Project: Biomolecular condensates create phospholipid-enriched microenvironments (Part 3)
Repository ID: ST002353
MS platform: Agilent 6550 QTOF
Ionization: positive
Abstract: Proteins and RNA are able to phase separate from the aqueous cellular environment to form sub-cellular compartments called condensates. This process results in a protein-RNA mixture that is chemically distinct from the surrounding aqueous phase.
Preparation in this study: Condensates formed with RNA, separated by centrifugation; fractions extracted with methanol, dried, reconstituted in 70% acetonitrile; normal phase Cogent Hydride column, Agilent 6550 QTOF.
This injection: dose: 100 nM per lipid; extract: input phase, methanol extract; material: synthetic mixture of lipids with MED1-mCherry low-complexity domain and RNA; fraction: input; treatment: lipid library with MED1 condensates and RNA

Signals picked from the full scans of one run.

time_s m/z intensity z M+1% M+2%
148 340.357 1.3e5 1 22 -
148 449.149 7.6e4 - - -
148 292.226 5.6e4 - - -
148 168.011 4.9e4 - - -
149 312.326 1.3e5 1 24 -
149 284.295 1.1e5 1 21 -
149 206.102 9.4e4 1 14 -
149 206.190 8.0e4 - - -
149 134.081 7.6e4 - - -
149 192.175 7.0e4 - - -
149 250.144 6.4e4 - - -
149 521.164 5.5e4 1 28 -
150 350.059 4.4e5 1 14 18
150 516.209 1.7e5 1 29 12
150 242.284 1.2e5 - - -
150 256.264 5.4e4 - - -
151 219.175 2.4e5 - - -
151 262.181 2.4e5 1 17 -
152 279.208 1.2e6 1 17 2
152 266.212 2.5e5 - - -
152 288.290 5.4e4 - - -
153 348.043 1.5e5 1 15 -
153 244.205 1.0e5 - - -
153 254.175 5.1e4 - - -
153 214.180 5.0e4 - - -
154 277.192 4.6e6 1 16 -
154 295.204 1.0e5 1 19 -
154 130.159 9.4e4 - - -
154 282.207 8.1e4 - - -
154 274.274 5.0e4 - - -
155 170.118 2.1e5 1 12 -
155 275.175 6.2e4 - - -
156 198.149 8.5e4 - - -
156 123.080 5.0e4 - - -
157 311.191 1.8e5 - - -
157 235.180 8.1e4 - - -
157 220.170 5.5e4 - - -
157 359.291 5.3e4 - - -
158 557.098 4.8e5 1 22 27
158 299.162 1.7e5 1 15 -
